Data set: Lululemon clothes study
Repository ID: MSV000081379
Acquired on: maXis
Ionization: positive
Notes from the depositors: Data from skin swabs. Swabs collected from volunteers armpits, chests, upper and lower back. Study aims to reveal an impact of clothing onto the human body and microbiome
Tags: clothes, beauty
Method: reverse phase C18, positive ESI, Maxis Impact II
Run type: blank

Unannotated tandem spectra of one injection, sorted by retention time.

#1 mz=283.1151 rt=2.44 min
strong (>30%): 283.1169
medium (5-30%): 109.0647 167.0703 203.1161 222.8595 239.0855 242.0445 250.0978 259.1220 265.1417

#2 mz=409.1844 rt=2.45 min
strong (>30%): 409.1822
medium (5-30%): 154.1212 209.0797 230.1091 299.1249 337.0663 361.9813 377.0906 385.0991 407.1905

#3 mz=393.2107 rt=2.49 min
strong (>30%): 305.1036 325.1671 357.4122 363.7121 384.4477 391.6857 393.2154
medium (5-30%): 139.0381 239.1631 281.1295

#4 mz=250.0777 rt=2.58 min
strong (>30%): 107.0511 237.0205 250.0764
medium (5-30%): 110.0109 159.1030 163.0508 185.0622 193.0640 229.0017 233.0608

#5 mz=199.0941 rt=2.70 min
strong (>30%): 199.0949
medium (5-30%): 106.9782 109.1061 112.1179 128.0239 176.9762 182.9334 188.0541 193.1126 195.0018

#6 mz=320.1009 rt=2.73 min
strong (>30%): 98.9757 110.9759 125.0936 143.1073 183.0413 217.0705 249.1136 320.1040
medium (5-30%): 250.1210 271.0480

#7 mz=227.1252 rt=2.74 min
strong (>30%): 227.1259
medium (5-30%): 99.0424 116.9687 152.0587 153.0894 169.0840 181.0877 188.1006 191.1485 209.0681

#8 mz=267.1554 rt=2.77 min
strong (>30%): 249.1080 267.1546
medium (5-30%): 186.9223 187.0693 201.0547 209.1099 212.0789 219.0758 230.9249 246.0541

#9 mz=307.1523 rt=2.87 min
strong (>30%): 146.0612 181.0460 307.1532
medium (5-30%): 127.0751 175.0980 192.1375 233.1038 288.0701 295.0818 303.9634

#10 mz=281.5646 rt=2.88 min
strong (>30%): 181.0497 237.0291 270.0550 279.0601
medium (5-30%): 98.9751 123.0441 179.1342 180.0790 222.1852 257.0617

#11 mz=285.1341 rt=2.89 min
strong (>30%): 285.1316
medium (5-30%): 98.0579 150.1324 175.0372 181.0515 189.0004 191.0374 197.0770 241.2459 255.0541

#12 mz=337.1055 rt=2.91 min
strong (>30%): 337.1042
medium (5-30%): 161.0074 191.0535 199.0802 205.1330 219.0199 235.0744 242.0627 292.1360 317.2708

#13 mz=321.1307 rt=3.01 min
strong (>30%): 319.1064 321.1306
medium (5-30%): 99.0802 215.0948 227.1275 277.1828 291.0995 301.0938 302.0995 305.1917

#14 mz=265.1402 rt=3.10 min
strong (>30%): 205.0863 265.1417
medium (5-30%): 147.0640 149.0923 155.1044 164.0340 201.2219 231.1333 247.2057 259.0548

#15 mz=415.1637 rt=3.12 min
strong (>30%): 263.0823 264.0811 415.1644
medium (5-30%): 204.9822 209.0485 211.0930 227.0574 245.0706 397.2259 413.2191

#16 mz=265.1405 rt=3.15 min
strong (>30%): 265.1422
medium (5-30%): 97.0431 123.0398 149.0997 169.0869 170.1062 185.1276 205.0852 236.0869 246.0894

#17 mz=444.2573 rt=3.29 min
strong (>30%): 233.0790 444.2602
medium (5-30%): 173.0824 175.0740 216.1243 230.1382 231.1453 234.0832 235.0816 438.2125

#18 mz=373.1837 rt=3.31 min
strong (>30%): 373.1843
weak (<5%): 103.0379 111.0452 123.0198 181.0650 193.1572 196.1384 235.1085 275.0880 285.0425

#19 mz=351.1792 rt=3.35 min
strong (>30%): 351.1807
medium (5-30%): 109.1021 114.0941 151.0414 185.0785 208.1018 256.1173 272.1264 289.1251 294.1310

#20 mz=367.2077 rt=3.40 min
strong (>30%): 251.1250 367.2089
medium (5-30%): 89.0666 179.1021 210.0282 236.0559 269.0929 313.0959 319.0989 365.1966

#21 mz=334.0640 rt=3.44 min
strong (>30%): 137.0583 167.0690 299.1882 334.0665
medium (5-30%): 124.0511 129.1258 173.0141 243.0988 245.1150 297.0822

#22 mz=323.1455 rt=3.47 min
strong (>30%): 323.1467
medium (5-30%): 115.0725 140.0681 168.0982 219.0525 251.1632 269.8544 299.9071 307.2038 313.1874

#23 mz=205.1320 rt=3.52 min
strong (>30%): 205.1314
medium (5-30%): 97.0666 167.9183 178.1335 186.9691 187.1270 189.0909

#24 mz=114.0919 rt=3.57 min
strong (>30%): 114.0921
medium (5-30%): 97.0626

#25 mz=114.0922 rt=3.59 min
strong (>30%): 114.0927
medium (5-30%): 96.0840

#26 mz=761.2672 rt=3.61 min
strong (>30%): 181.0489 317.1187 592.6493 611.8505
medium (5-30%): 91.0547 182.0538 338.0430 349.1613 386.1156 422.0964

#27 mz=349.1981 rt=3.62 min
strong (>30%): 202.9514 208.9069 295.1530 349.1980
medium (5-30%): 105.0672 114.0621 187.1432 283.1457 331.1836 347.1808

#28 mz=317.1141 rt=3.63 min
strong (>30%): 107.0337 107.0509 132.0248 158.9919 201.0046 249.0252 260.1029 291.0398 315.1688 317.1170

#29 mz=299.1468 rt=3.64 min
strong (>30%): 299.1464
medium (5-30%): 169.0811 199.0773 211.8238 219.0316 228.8777 263.1183 264.1562 270.1355 277.1058

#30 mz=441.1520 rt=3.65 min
strong (>30%): 441.1518
medium (5-30%): 191.0644 268.0903 315.0292 353.1089 371.0121 391.1322 397.3679 426.2711 439.1852

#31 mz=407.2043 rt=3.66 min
strong (>30%): 181.0499 251.1250 293.1374 349.2314 385.1060 391.3764 394.8352 407.2020
medium (5-30%): 171.0991 203.0957

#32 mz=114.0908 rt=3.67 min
strong (>30%): 114.0927
medium (5-30%): 98.9729

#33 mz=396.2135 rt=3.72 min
strong (>30%): 111.0452 190.0641 264.1683 265.1663
medium (5-30%): 209.1229 262.0957 265.0021 281.1287 337.1040 381.2242

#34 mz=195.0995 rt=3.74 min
strong (>30%): 176.9813 195.0961
medium (5-30%): 105.0324 136.0829 158.9711 159.0123 159.9529 165.0657 174.9684 176.0845

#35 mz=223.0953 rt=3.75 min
strong (>30%): 223.0943
medium (5-30%): 155.0123 179.0939 193.0323 205.1131 206.0668
weak (<5%): 195.0518

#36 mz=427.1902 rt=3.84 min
strong (>30%): 167.0701 191.0097 285.0724 301.8588 425.2195 427.1913
medium (5-30%): 83.0485 385.1105 399.0853 412.9772

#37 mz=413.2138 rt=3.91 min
strong (>30%): 163.0281 185.0109 191.1421 227.0502 291.1097 307.9097 315.0938 411.2062 411.2424 413.2167

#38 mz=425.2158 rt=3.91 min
strong (>30%): 425.2170
medium (5-30%): 111.0327 145.0423 227.1223 246.0611 311.1295 339.2015 349.1953 423.1968 423.2393

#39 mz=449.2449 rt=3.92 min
strong (>30%): 239.1227 244.1219 248.0300 306.1614 433.1789 446.7627 447.1975 447.2422 447.2795 449.2430

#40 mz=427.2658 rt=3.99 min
strong (>30%): 427.2646
medium (5-30%): 81.0678 225.0349 226.1087 243.1362 257.0902 304.1711 327.6955 383.2409 385.2200

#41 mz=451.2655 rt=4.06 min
strong (>30%): 99.0444 133.0981 171.1021 209.0813 210.0829 398.1471 432.2711 449.2151 449.2565 451.2651

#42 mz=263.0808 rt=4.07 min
strong (>30%): 263.0795
medium (5-30%): 151.0806 183.0656 198.1235 201.0829 210.0628 214.1901 219.0970 234.1127 245.0618

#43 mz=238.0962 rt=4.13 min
strong (>30%): 100.0457 101.0622 105.0344 117.0893 121.0660 163.0749 211.1030 213.0547 228.1254 229.0859

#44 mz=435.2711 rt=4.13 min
strong (>30%): 131.1090 156.0729 180.0788 191.1114 193.0794 222.0751 335.2403 377.2316 381.0995 401.2237

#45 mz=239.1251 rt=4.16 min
strong (>30%): 239.1237
medium (5-30%): 97.0684 109.0625 117.0160 119.0867 142.0311 178.0482 193.0960 223.0555

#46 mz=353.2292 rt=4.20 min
strong (>30%): 353.2313
medium (5-30%): 99.0860 197.0680 244.0157 252.0825 261.0230 278.0982 302.9878 312.0570 329.0704

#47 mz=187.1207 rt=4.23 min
strong (>30%): 187.1227
medium (5-30%): 120.0188 168.0782 170.9641
weak (<5%): 175.9024

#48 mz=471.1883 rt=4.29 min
strong (>30%): 263.0787 301.0970 471.1925
medium (5-30%): 93.0669 179.1158 189.1130 273.2285 291.1113 294.1384 321.1787

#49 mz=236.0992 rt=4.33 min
strong (>30%): 125.0973 130.9962 142.0526 143.0988 161.0607 199.0664 203.0564 227.0593 228.0684 236.0968

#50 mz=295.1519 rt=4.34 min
strong (>30%): 295.1512
medium (5-30%): 95.0852 191.0868 200.1469 205.0934 209.0941 213.1131 251.0592 273.0733 282.0912

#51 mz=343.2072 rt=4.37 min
strong (>30%): 343.2094
medium (5-30%): 99.0958 105.0364 137.0906 193.1152 243.1607 262.1694 270.0874 282.0940 317.1253

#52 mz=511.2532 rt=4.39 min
strong (>30%): 467.2116 511.2508
medium (5-30%): 211.1404 235.1323 293.1341 400.1039 435.2567 475.3392 507.5091 508.5146

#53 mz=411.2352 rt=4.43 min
strong (>30%): 173.1167 195.1052 297.1241 298.1377 374.1308 382.1430 411.2374
medium (5-30%): 218.2167 239.0981 251.1038

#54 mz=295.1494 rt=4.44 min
strong (>30%): 295.1534
medium (5-30%): 101.0604 129.0741 139.0332 144.0679 147.0834 208.1366 221.0796 230.0338 262.7833

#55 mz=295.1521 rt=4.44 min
strong (>30%): 295.1544
medium (5-30%): 98.0522 137.0889 208.1080 225.0475 235.1150 245.9178 253.1562 260.9209 263.0839

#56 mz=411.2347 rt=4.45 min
strong (>30%): 123.0443 409.2721 411.2358
medium (5-30%): 108.0503 151.0760 237.9972 275.2107 322.1611 379.9897 392.2139

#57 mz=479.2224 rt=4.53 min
strong (>30%): 227.1338 233.0757 249.1172 290.9052 345.8237 479.2247
medium (5-30%): 169.0761 242.8939 313.0532 363.2513

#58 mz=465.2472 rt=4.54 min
strong (>30%): 305.1389 465.2460
medium (5-30%): 81.0712 129.0623 179.0698 247.1174 373.3095 441.8250 454.2004 463.2587

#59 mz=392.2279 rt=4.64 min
strong (>30%): 113.0604 114.0638
medium (5-30%): 162.0761 174.1218 181.1069 229.0082 252.8774 293.0159 390.2560 392.2294

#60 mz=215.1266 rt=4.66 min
strong (>30%): 105.0546 106.0597
medium (5-30%): 123.0633 178.1654 188.9732 196.0660

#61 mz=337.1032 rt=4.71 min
strong (>30%): 127.0412 312.9337 337.1017
medium (5-30%): 95.0852 125.1003 209.0508 219.1793 257.1126 291.1399 325.8848

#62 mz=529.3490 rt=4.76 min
strong (>30%): 529.3470
medium (5-30%): 167.1015 181.0882 195.0775 240.1248 300.6947 304.1823 312.2232 356.9490 401.0940

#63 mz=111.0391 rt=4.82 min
strong (>30%): 99.5323 100.5086
medium (5-30%): 79.0154 88.0229 89.5089 90.5263 95.7253 98.5143

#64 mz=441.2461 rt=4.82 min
strong (>30%): 236.0836 287.1309 353.1997 391.8899 409.1944 441.2492
medium (5-30%): 189.0936 227.1072 422.1992 439.1904

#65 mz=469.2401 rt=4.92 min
strong (>30%): 469.2392
medium (5-30%): 138.0581 193.0890 197.0799 214.0651 233.0885 448.8448 466.7485 467.2007 467.2619

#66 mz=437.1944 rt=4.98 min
strong (>30%): 437.1948
medium (5-30%): 97.1020 111.0811 167.0757 283.2101 304.1232 324.1407 342.0209 428.7187 435.2308

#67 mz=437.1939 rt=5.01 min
strong (>30%): 437.1970
medium (5-30%): 156.0857 228.0898 339.8695 358.1915 399.9459 412.2742 428.2238 435.2222 435.2956

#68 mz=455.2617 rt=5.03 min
strong (>30%): 455.2621
medium (5-30%): 152.1226 239.1272 253.1079 295.1459 310.1251 420.3388 436.8707 440.0483 453.1920

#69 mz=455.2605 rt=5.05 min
strong (>30%): 455.2645
medium (5-30%): 171.1021 193.1571 239.1210 240.1286 311.7091 334.8069 412.2130 421.2502 453.1992

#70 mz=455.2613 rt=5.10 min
strong (>30%): 455.2614
medium (5-30%): 135.1162 231.9345 288.0767 303.1583 339.1393 367.1072 380.1912 390.1574 453.1907

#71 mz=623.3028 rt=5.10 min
strong (>30%): 435.2015 621.3528 623.3068
medium (5-30%): 155.1020 217.0867 351.1183 522.2781 527.1043 571.2536 605.4008

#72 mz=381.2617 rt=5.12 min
strong (>30%): 381.2593
medium (5-30%): 138.0627 189.1073 261.0460 290.1625 317.1652 345.8023 365.6548 379.2262 379.2583

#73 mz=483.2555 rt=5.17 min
strong (>30%): 483.2569
medium (5-30%): 83.0830 105.0754 178.1254 191.1116 239.1204 267.1266 307.1935 371.2209 481.2778

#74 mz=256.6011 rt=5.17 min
strong (>30%): 135.0785 136.0866 169.0542 203.0215 204.1391 227.0931 236.0843 245.0943 246.0921 254.1000

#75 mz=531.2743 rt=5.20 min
strong (>30%): 119.0858
medium (5-30%): 120.0891 133.0661 157.1020 263.1260 279.1218 281.1410 397.2026 509.2245 531.2698

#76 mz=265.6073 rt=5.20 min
strong (>30%): 107.0838 135.0812 169.0546 227.0556 236.0853 245.0926 254.0997
medium (5-30%): 123.0372 176.9999 178.0552

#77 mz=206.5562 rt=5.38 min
strong (>30%): 105.0345 197.0123
medium (5-30%): 150.9825 179.0113 179.9878 185.0620 190.1243 196.1157 197.1350 198.0111

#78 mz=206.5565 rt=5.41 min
strong (>30%): 105.0322 160.9944 180.0041 197.0079 204.0537
medium (5-30%): 141.0125 170.0072 195.0505

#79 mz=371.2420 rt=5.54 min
strong (>30%): 227.1267 353.2024 371.2411
medium (5-30%): 127.1105 143.1080 246.1197 271.8466 302.0901 343.1362 360.2018

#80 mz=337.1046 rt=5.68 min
strong (>30%): 337.1026
medium (5-30%): 93.0687 135.0675 159.1256 171.1230 242.0849 268.1595 306.8830 327.1517 335.2225

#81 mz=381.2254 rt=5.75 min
strong (>30%): 381.2243
medium (5-30%): 166.0780 263.8427 264.1566 264.8270 268.1071 292.8959 365.1670 373.1639 379.2522

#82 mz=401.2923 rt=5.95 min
strong (>30%): 401.2879
medium (5-30%): 107.0855 145.1046 161.0128 231.0950 241.0758 293.2029 368.9904 369.3768 389.7283

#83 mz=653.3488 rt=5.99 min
strong (>30%): 265.1320 408.2160 465.2470 651.3734 653.3511
medium (5-30%): 251.1635 465.1403 577.3667 586.1905 634.1737

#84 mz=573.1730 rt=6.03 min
strong (>30%): 573.1738
medium (5-30%): 109.1001 155.1143 159.1056 179.1690 290.1693 329.8770 451.1300 471.2681 571.2991

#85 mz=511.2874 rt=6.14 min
strong (>30%): 511.2866
medium (5-30%): 119.0891 239.0825 239.1243 277.2159 295.1543 319.1543 456.2028 481.7312 509.3443

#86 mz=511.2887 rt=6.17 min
strong (>30%): 86.0610 509.3468 511.2901
medium (5-30%): 191.1009 368.8646 392.3319 395.4780 415.3856 473.0035 509.7610

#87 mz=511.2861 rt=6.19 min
strong (>30%): 511.2869
medium (5-30%): 177.1135 189.1130 201.1261 219.1091 225.1549 232.0591 269.1359 311.1825 451.3177

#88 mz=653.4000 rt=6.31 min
strong (>30%): 184.0727 653.4045
medium (5-30%): 167.1092 279.1595 308.9663 345.1402 466.3273 532.4771 644.3103 650.4008

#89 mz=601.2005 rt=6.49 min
strong (>30%): 601.2053
medium (5-30%): 200.1806 233.0772 249.1506 274.1306 308.8115 337.2928 415.2408 450.3640 599.0075

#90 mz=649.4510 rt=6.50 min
strong (>30%): 649.4461
medium (5-30%): 177.0929 205.1218 207.0917 363.1908 375.2635 389.1229 525.8011 646.8841 647.3790

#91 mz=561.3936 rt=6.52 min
strong (>30%): 561.3943
medium (5-30%): 93.0707 282.2053 341.8144 356.8659 377.2496 432.1393 441.4999 447.2819 455.2168

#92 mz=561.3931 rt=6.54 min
strong (>30%): 561.3959
medium (5-30%): 114.0920 123.1193 178.0936 187.1571 279.1624 368.1992 402.2790 438.0878 558.3190

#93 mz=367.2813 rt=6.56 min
strong (>30%): 159.1158 245.0503 367.2843
medium (5-30%): 177.1224 185.1330 213.1367 215.1768 269.1064 350.8686 365.2369

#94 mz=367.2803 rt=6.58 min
strong (>30%): 367.2813
medium (5-30%): 199.0695 280.1382 323.2375 327.8763 346.2135 356.7004 365.1431 365.2669 365.2932

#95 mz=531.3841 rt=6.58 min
strong (>30%): 531.3854
medium (5-30%): 173.1323 178.9585 249.1132 321.9427 325.1565 375.2062 507.4972 510.0081 522.8151

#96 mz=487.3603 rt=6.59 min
strong (>30%): 485.3399 487.3615
medium (5-30%): 85.0974 97.0980 203.1759 225.1129 255.0924 387.2401 425.3437 481.2814

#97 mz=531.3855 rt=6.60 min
strong (>30%): 531.3816
medium (5-30%): 165.0349 189.0411 227.1310 337.0985 354.1275 397.7571 419.2407 461.3629 517.7623

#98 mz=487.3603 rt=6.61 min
strong (>30%): 487.3598
medium (5-30%): 93.0627 143.1033 222.9125 273.1090 416.8709 427.4726 429.2077 467.1987 485.7903

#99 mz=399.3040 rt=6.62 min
strong (>30%): 189.1342 203.0901 399.3065
medium (5-30%): 139.1079 187.1320 229.1489 237.8702 349.1496 354.7987 397.2928

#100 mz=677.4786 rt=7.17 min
strong (>30%): 677.4843
medium (5-30%): 153.1318 255.1628 305.0965 307.8263 309.1694 349.2405 368.0087 511.8093 563.3708

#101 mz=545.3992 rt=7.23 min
strong (>30%): 545.4039
medium (5-30%): 223.1331 229.1192 264.1632 311.0027 349.1801 450.0600 462.3911 490.2170 509.0411

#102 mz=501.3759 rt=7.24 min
strong (>30%): 501.3765
medium (5-30%): 201.1311 209.1114 227.1311 305.2036 307.1481 343.0411 376.2442 444.1606 499.3578

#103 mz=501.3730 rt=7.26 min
strong (>30%): 501.3774
medium (5-30%): 135.1138 203.0991 334.1879 355.2799 411.3847 412.7066 423.3497 436.7423 499.3513

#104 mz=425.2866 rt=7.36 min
strong (>30%): 425.2841
medium (5-30%): 101.0601 177.0238 225.0406 265.0958 269.1970 279.8010 347.1211 351.7968 379.3325

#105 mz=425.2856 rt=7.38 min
strong (>30%): 425.2893
medium (5-30%): 97.0665 195.0327 220.9343 283.0923 304.8246 327.0976 342.8384 391.8582 401.2369

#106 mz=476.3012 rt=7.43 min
strong (>30%): 251.0447 252.0573 307.1126 419.2334
medium (5-30%): 254.0785 265.1740 285.1499 363.1730 401.9272 456.3302

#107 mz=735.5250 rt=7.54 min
strong (>30%): 735.5237
medium (5-30%): 184.0753 225.1219 433.2079 481.3600 499.4005 574.4851 691.4659 727.3619 733.4545

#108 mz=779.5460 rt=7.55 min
strong (>30%): 736.6887 779.5503
medium (5-30%): 184.0722 295.2664 413.3138 505.4042 535.2924 662.4462 714.7206 762.4497

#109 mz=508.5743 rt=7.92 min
strong (>30%): 506.3525 508.5764
medium (5-30%): 164.9276 201.1198 228.1463 341.3019 491.3016 494.3875 504.8274 506.5587

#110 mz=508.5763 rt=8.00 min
strong (>30%): 508.5802
medium (5-30%): 119.0850 120.0890 177.1651 203.1848 217.1945 256.3158 386.2462 391.3376 415.3740

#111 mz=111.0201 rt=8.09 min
strong (>30%): 74.9326 93.0670 97.0059 100.0142 100.0301 105.0001

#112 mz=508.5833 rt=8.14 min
strong (>30%): 508.5853
medium (5-30%): 117.0938 142.9728 185.8896 324.1726 327.2455 391.1374 427.3421 437.1213 491.2807

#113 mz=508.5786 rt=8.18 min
strong (>30%): 508.5807
medium (5-30%): 162.9060 199.0610 239.2304 349.3553 490.3276 502.9670 505.3414 506.3402 506.3940

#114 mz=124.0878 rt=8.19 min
strong (>30%): 124.0866
medium (5-30%): 123.0928 123.9627 124.0378 124.1039

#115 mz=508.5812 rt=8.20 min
strong (>30%): 508.5831
medium (5-30%): 117.0896 188.1256 256.2912 270.3099 315.1966 352.7735 367.2562 499.4098 506.5648

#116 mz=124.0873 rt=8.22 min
strong (>30%): 123.0928 124.0888

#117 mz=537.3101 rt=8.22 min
strong (>30%): 537.3092
medium (5-30%): 135.0191 240.8938 249.1165 276.1264 282.2556 489.3717 499.3386 532.2103 535.4464

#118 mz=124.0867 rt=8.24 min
strong (>30%): 124.0887
medium (5-30%): 95.0601
